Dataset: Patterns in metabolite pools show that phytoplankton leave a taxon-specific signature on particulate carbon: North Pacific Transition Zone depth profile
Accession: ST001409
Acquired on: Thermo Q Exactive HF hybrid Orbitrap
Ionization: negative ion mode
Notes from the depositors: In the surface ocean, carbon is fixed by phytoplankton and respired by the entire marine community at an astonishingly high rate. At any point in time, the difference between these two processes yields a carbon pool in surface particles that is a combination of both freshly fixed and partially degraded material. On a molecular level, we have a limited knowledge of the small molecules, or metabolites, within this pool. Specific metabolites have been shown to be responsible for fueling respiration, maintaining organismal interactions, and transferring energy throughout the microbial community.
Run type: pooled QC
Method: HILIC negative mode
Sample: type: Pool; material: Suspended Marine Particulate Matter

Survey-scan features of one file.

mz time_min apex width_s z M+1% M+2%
95.983 14.66 4.5e5 5 - - -
96.959 14.68 1.3e9 26 1 0 5
194.927 14.68 1.9e8 25 - - -
196.923 14.68 1.8e7 24 - - -
79.956 14.68 4.8e6 22 - - -
292.895 14.68 4.6e6 16 - - -
330.843 14.68 1.6e6 27 - - -
505.857 14.68 9.7e5 15 - - -
390.863 14.68 9.7e5 13 - - -
620.851 14.68 6.4e5 15 - - -
642.821 14.68 5.9e5 18 - - -
413.833 14.68 5.7e5 15 - - -
81.952 14.68 4.9e5 17 - - -
314.865 14.69 2.4e7 27 1 15 23
196.931 14.69 3.5e6 24 - - -
195.927 14.69 3.2e6 23 - - -
176.916 14.69 2.3e6 23 - - -
97.963 14.69 2.3e6 24 - - -
407.890 14.69 6.1e5 11 - - -
318.858 14.69 5.0e5 29 - - -
96.888 14.71 5.2e5 24 - - -
96.714 14.72 1.7e6 9 - - -
97.205 14.72 1.6e6 16 - - -
60.870 14.72 9.3e5 20 - - -
100.959 14.72 5.5e5 15 - - -
262.903 14.72 5.0e5 13 - - -
198.919 14.72 4.5e5 27 - - -
61.115 14.74 9.7e5 39 - - -
95.951 14.74 5.1e5 29 - - -
532.769 14.75 7.9e5 27 - - -
96.870 14.75 5.5e5 20 - - -
317.861 14.75 5.4e5 25 - - -
96.977 14.77 1.2e6 9 - - -
60.008 14.78 2.6e6 266 - - -
125.899 14.80 4.7e5 21 - - -
195.931 14.81 6.6e5 28 - - -
116.934 14.81 5.9e5 148 - - -
216.909 14.83 1.5e6 36 - - -
96.714 14.83 1.1e6 8 - - -
106.040 14.85 3.3e6 19 - - -
80.964 14.85 1.6e6 44 - - -
107.035 14.85 1.2e6 11 - - -
132.056 14.85 6.9e5 20 - - -
96.909 14.89 1.3e6 4 - - -
60.967 14.89 1.3e6 4 - - -
114.935 14.89 1.1e6 114 - - -
61.995 14.91 1.0e7 657 - - -
218.894 14.91 1.1e6 41 - - -
216.897 14.92 6.2e6 41 - - -
61.996 14.94 1.0e6 637 - - -
96.714 14.95 8.6e5 8 - - -
60.983 14.97 1.1e6 7 - - -
83.024 14.98 9.1e5 10 - - -
61.001 15.00 8.4e5 4 - - -
339.905 15.00 6.1e5 192 - - -
60.870 15.01 8.8e5 9 - - -
232.875 15.01 5.4e5 38 - - -
217.898 15.03 1.0e6 39 - - -
96.977 15.04 8.0e5 11 - - -
164.934 15.04 5.6e5 36 - - -
125.899 15.06 5.3e5 33 - - -
337.907 15.07 1.4e6 198 - - -
434.801 15.09 5.6e5 37 1 29 -
61.017 15.10 7.2e5 8 - - -
136.939 15.15 9.0e6 49 - - -
138.937 15.15 1.1e6 38 - - -
152.917 15.15 8.2e5 35 - - -
107.035 15.18 9.6e5 4 - - -
118.941 15.18 5.9e5 31 - - -
137.940 15.20 1.1e6 48 - - -
60.869 15.39 7.3e5 5 - - -
60.983 15.42 1.1e6 10 - - -
90.970 15.51 1.2e6 27 - - -
60.983 15.51 9.8e5 11 - - -
96.969 15.53 1.8e6 71 - - -
60.870 15.62 6.9e5 5 - - -
60.967 15.64 1.5e6 13 - - -
61.017 15.68 9.4e5 12 - - -
60.967 15.68 7.7e5 4 - - -
60.983 15.76 1.1e6 7 - - -
107.035 15.76 1.0e6 26 - - -
60.869 15.76 6.7e5 6 - - -
138.937 15.76 4.5e5 18 - - -
166.054 15.80 7.7e5 167 - - -
132.056 15.82 7.2e5 26 - - -
61.001 15.85 1.1e6 60 - - -
60.983 15.88 9.2e5 5 - - -
60.967 15.91 1.4e6 16 - - -
61.017 15.91 1.4e6 13 - - -
83.024 15.94 7.0e5 22 - - -
60.983 16.02 1.1e6 10 - - -
109.040 16.03 8.6e5 39 - - -
60.967 16.09 1.4e6 8 - - -
114.935 16.09 8.2e5 6 - - -
61.017 16.11 6.1e5 6 - - -
116.934 16.17 4.5e5 45 - - -
114.935 16.23 8.4e5 7 - - -
90.970 16.30 1.5e6 60 - - -
60.967 16.30 1.5e6 6 - - -
116.928 16.30 1.1e6 20 - - -
60.983 16.30 7.0e5 5 - - -
60.870 16.32 7.7e5 9 - - -
132.056 16.32 6.7e5 7 - - -
60.983 16.38 1.0e6 7 - - -
114.935 16.41 8.7e5 17 - - -
132.983 16.44 1.8e6 76 - - -
60.983 16.47 1.0e6 8 - - -
96.969 16.52 1.3e6 159 - - -
114.935 16.56 8.4e5 10 - - -
61.017 16.56 4.6e5 10 - - -
132.983 16.58 1.8e6 8 - - -
98.966 16.58 4.7e5 5 - - -
60.869 16.59 5.8e5 5 - - -
132.056 16.61 6.3e5 12 - - -
83.024 16.72 1.2e6 12 - - -
68.013 16.72 5.0e5 22 - - -
106.040 16.73 3.4e6 8 1 6 -
107.035 16.73 1.0e6 8 - - -
109.040 16.73 9.9e5 15 - - -
98.966 16.73 4.6e5 12 - - -
114.935 16.76 8.5e5 20 - - -
60.967 16.79 1.4e6 7 - - -
123.901 16.81 7.1e5 16 - - -
116.928 16.82 1.2e6 40 - - -
60.869 16.82 6.5e5 5 - - -
61.017 16.82 6.3e5 10 - - -
106.040 16.85 3.1e6 4 - - -
83.024 16.85 8.6e5 4 - - -
60.983 16.90 1.0e6 7 - - -
98.966 16.93 4.5e5 138 - - -
94.980 16.96 8.3e5 171 - - -
132.983 16.97 1.9e6 28 - - -
90.970 16.97 1.5e6 21 - - -
61.001 16.99 1.1e6 51 - - -
90.970 17.02 1.6e6 21 - - -
60.983 17.05 9.2e5 7 - - -
107.035 17.08 9.9e5 10 - - -
145.051 17.08 4.8e5 11 - - -
61.017 17.09 1.2e6 5 - - -
60.967 17.11 1.6e6 7 - - -
61.017 17.12 7.0e5 5 - - -
123.901 17.12 6.7e5 36 - - -
60.983 17.14 1.1e6 14 - - -
134.981 17.16 6.5e5 127 - - -
60.869 17.19 6.3e5 7 - - -
114.935 17.25 8.7e5 26 - - -
61.017 17.29 1.2e6 5 - - -
60.967 17.31 1.5e6 6 - - -
90.970 17.38 1.6e6 4 - - -
61.017 17.41 9.9e5 10 - - -
60.983 17.43 1.1e6 11 - - -
61.001 17.43 5.9e5 5 - - -
90.970 17.46 1.6e6 5 - - -
60.870 17.46 6.4e5 16 - - -
114.935 17.50 7.9e5 4 - - -
61.017 17.57 1.2e6 5 - - -
116.928 17.63 3.1e6 14 - - -
60.983 17.64 1.1e6 7 - - -
96.959 17.72 1.3e6 12 - - -
60.983 17.75 1.1e6 5 - - -
60.967 17.79 1.4e6 17 - - -
61.017 17.79 1.1e6 6 - - -
106.040 17.82 2.6e6 8 1 6 -
60.869 17.82 7.4e5 22 - - -
132.983 17.84 2.0e6 47 - - -
60.983 17.84 9.9e5 10 - - -
60.983 18.05 9.8e5 9 - - -
96.959 18.08 7.0e6 4 - - -
136.939 18.08 7.4e5 5 - - -
107.035 18.10 2.0e6 5 - - -
60.967 18.10 1.1e6 6 - - -
145.051 18.10 8.8e5 5 - - -
60.869 18.10 6.9e5 8 - - -
92.024 18.10 6.8e5 5 - - -
68.013 18.10 5.6e5 6 - - -
120.056 18.10 5.5e5 5 - - -
148.051 18.10 5.3e5 5 - - -
122.035 18.10 5.2e5 7 - - -
131.036 18.10 5.2e5 6 - - -
105.045 18.10 4.8e5 7 - - -
190.975 18.13 5.9e5 306 - - -
134.981 18.16 6.6e5 39 - - -
123.901 18.19 7.6e5 156 - - -
61.017 18.22 8.4e5 7 - - -
106.040 18.29 4.6e6 5 - - -
109.040 18.29 1.6e6 5 - - -
83.024 18.29 1.3e6 5 - - -
61.001 18.29 1.1e6 15 - - -
132.056 18.29 7.4e5 5 - - -
166.054 18.29 6.4e5 243 - - -
136.051 18.29 5.4e5 5 - - -
148.051 18.29 4.5e5 7 - - -
60.869 18.34 6.8e5 9 - - -
60.983 18.37 1.1e6 15 - - -
91.029 18.40 7.6e5 5 - - -
145.051 18.40 7.2e5 5 - - -
60.983 18.43 1.0e6 4 - - -
132.983 18.48 2.0e6 39 - - -
60.983 18.49 1.1e6 7 - - -
106.040 18.57 3.1e6 12 1 4 -
83.024 18.57 1.1e6 5 - - -
60.983 18.61 8.0e5 7 - - -
90.970 18.64 1.8e6 89 - - -
76.990 18.64 1.2e6 252 - - -
60.008 18.69 2.4e6 250 1 10 -
60.869 18.70 7.8e5 4 - - -
60.967 18.73 1.8e6 4 - - -
61.017 18.73 1.3e6 7 - - -
106.040 18.75 3.3e6 14 - - -
60.869 18.75 6.1e5 5 - - -
91.029 18.75 5.5e5 15 - - -
61.017 18.76 9.8e5 8 - - -
60.983 18.76 9.2e5 5 - - -
60.967 18.89 1.6e6 6 - - -
60.983 18.93 1.0e6 10 - - -
114.935 18.98 8.6e5 268 - - -
133.984 19.02 6.5e5 389 - - -
116.934 19.02 5.2e5 204 - - -
60.983 19.05 9.9e5 14 - - -
61.017 19.08 1.3e6 7 - - -
60.967 19.10 1.7e6 7 - - -
61.001 19.11 1.2e6 50 - - -
61.017 19.13 9.7e5 5 - - -
145.051 19.27 5.5e5 7 - - -
132.983 19.28 2.0e6 38 - - -
60.983 19.28 1.0e6 12 - - -
60.869 19.28 6.6e5 10 - - -
60.869 19.43 8.0e5 5 - - -
61.115 19.45 8.6e5 9 - - -
106.040 19.46 4.0e6 8 - - -
107.035 19.46 1.6e6 9 - - -
145.051 19.46 5.9e5 17 - - -
131.035 19.46 5.0e5 7 - - -
60.983 19.49 1.1e6 16 - - -
61.017 19.63 9.6e5 6 - - -
132.983 19.74 2.2e6 29 - - -
83.024 19.75 9.5e5 5 - - -
60.983 19.80 9.6e5 9 - - -
132.983 19.81 2.0e6 12 - - -
61.115 19.87 8.4e5 25 - - -
61.002 19.89 9.1e5 4 - - -
134.981 19.92 6.7e5 227 - - -
60.983 19.93 1.1e6 9 - - -
90.970 20.01 1.8e6 67 - - -
60.869 20.04 7.5e5 9 - - -
61.017 20.07 1.3e6 20 - - -
60.967 20.08 1.6e6 11 - - -
60.983 20.10 1.1e6 9 - - -
90.970 20.13 1.6e6 4 - - -
94.980 20.14 8.1e5 54 - - -
90.970 20.18 1.7e6 4 - - -
132.983 20.21 2.1e6 15 - - -
123.901 20.24 6.5e5 29 - - -
76.990 20.25 1.2e6 154 - - -
60.967 20.27 1.3e6 6 - - -
90.970 20.28 1.6e6 5 - - -
90.970 20.34 1.6e6 4 - - -
61.001 20.34 6.9e5 7 - - -
120.056 20.34 4.7e5 13 - - -
106.040 20.36 4.1e6 13 - - -
107.035 20.36 1.6e6 5 - - -
122.035 20.36 5.9e5 4 - - -
92.024 20.36 4.9e5 5 - - -
60.967 20.52 1.6e6 5 - - -
61.017 20.52 1.2e6 7 - - -
68.013 20.54 8.8e5 4 - - -
61.002 20.56 7.1e5 7 - - -
60.983 20.60 1.2e6 15 - - -
60.008 20.75 2.1e6 48 1 6 -
61.002 20.75 6.3e5 4 - - -
106.040 20.77 4.6e6 21 - - -
107.035 20.77 1.8e6 8 - - -
109.040 20.77 1.8e6 8 - - -
83.024 20.77 1.7e6 4 - - -
145.051 20.77 8.2e5 4 - - -
68.013 20.77 7.4e5 4 - - -
136.051 20.77 6.1e5 5 - - -
90.970 20.81 1.9e6 39 - - -
60.967 20.93 1.3e6 9 - - -
60.869 20.95 7.0e5 5 - - -
61.001 20.98 7.2e5 9 - - -
61.017 21.00 7.2e5 10 - - -
106.040 21.04 4.0e6 16 - - -
132.983 21.09 2.0e6 54 - - -
60.870 21.10 7.1e5 4 - - -
61.001 21.16 1.2e6 60 - - -
60.869 21.18 7.8e5 11 - - -
60.983 21.22 1.1e6 13 - - -
123.901 21.27 5.5e5 68 - - -
90.970 21.28 1.9e6 18 - - -
61.002 21.28 4.6e5 5 - - -
94.980 21.31 7.3e5 91 - - -
60.983 21.33 9.4e5 6 - - -
60.869 21.39 6.5e5 5 - - -
90.970 21.41 1.7e6 9 - - -
122.035 21.51 5.3e5 8 - - -
60.869 21.57 7.4e5 12 - - -
90.970 21.62 1.9e6 16 - - -
60.983 21.66 1.0e6 12 - - -
60.967 21.72 2.2e6 10 - - -
132.983 21.74 2.2e6 35 - - -
60.869 21.74 8.2e5 8 - - -
60.008 21.75 2.3e6 30 - - -
61.018 21.75 7.3e5 7 - - -
61.017 21.77 1.6e6 8 - - -
60.983 21.77 8.5e5 7 - - -
109.040 21.82 1.7e6 19 - - -
131.036 21.82 5.8e5 6 - - -
66.009 21.85 5.1e5 5 - - -
102.988 21.88 8.1e5 319 - - -
61.001 21.88 7.7e5 7 - - -
74.993 21.89 7.9e6 405 - - -
90.970 21.89 1.9e6 15 - - -
60.983 21.92 1.1e6 4 - - -
148.961 21.94 4.7e5 230 - - -
61.115 21.95 8.5e5 19 - - -
60.869 21.95 8.4e5 5 - - -
106.040 21.98 6.0e7 4 1 5 -
107.035 21.98 2.3e7 4 - - -
109.040 21.98 2.2e7 3 - - -
136.051 21.98 9.3e6 3 - - -
145.051 21.98 8.5e6 4 - - -
148.051 21.98 8.2e6 3 - - -
132.056 21.98 6.3e6 4 - - -
131.036 21.98 5.8e6 3 - - -
124.051 21.98 5.5e6 3 - - -
163.062 21.98 5.5e6 3 - - -
120.056 21.98 4.5e6 4 - - -
105.045 21.98 4.4e6 3 - - -
121.051 21.98 4.0e6 4 - - -
118.040 21.98 3.9e6 3 - - -
149.046 21.98 3.8e6 3 - - -
175.062 21.98 3.7e6 3 - - -
150.067 21.98 3.7e6 3 - - -
81.045 21.98 3.6e6 3 - - -
82.040 21.98 3.5e6 4 - - -
123.055 21.98 3.5e6 4 - - -
133.051 21.98 3.4e6 4 - - -
130.040 21.98 3.2e6 4 - - -
111.055 21.98 2.8e6 3 - - -
162.067 21.98 2.7e6 3 - - -
159.067 21.98 2.7e6 4 - - -
157.051 21.98 2.4e6 4 - - -
138.066 21.98 2.3e6 3 - - -
147.067 21.98 2.2e6 4 - - -
187.062 21.98 2.0e6 4 - - -
177.078 21.98 2.0e6 3 - - -
189.078 21.98 1.9e6 3 - - -
171.067 21.98 1.7e6 4 - - -
202.073 21.98 1.5e6 5 - - -
144.056 21.98 1.2e6 5 - - -
121.027 21.98 1.0e6 4 - - -
214.072 21.98 9.5e5 4 - - -
146.072 21.98 8.1e5 5 - - -
184.062 21.98 7.0e5 5 - - -
203.094 21.98 5.5e5 5 - - -
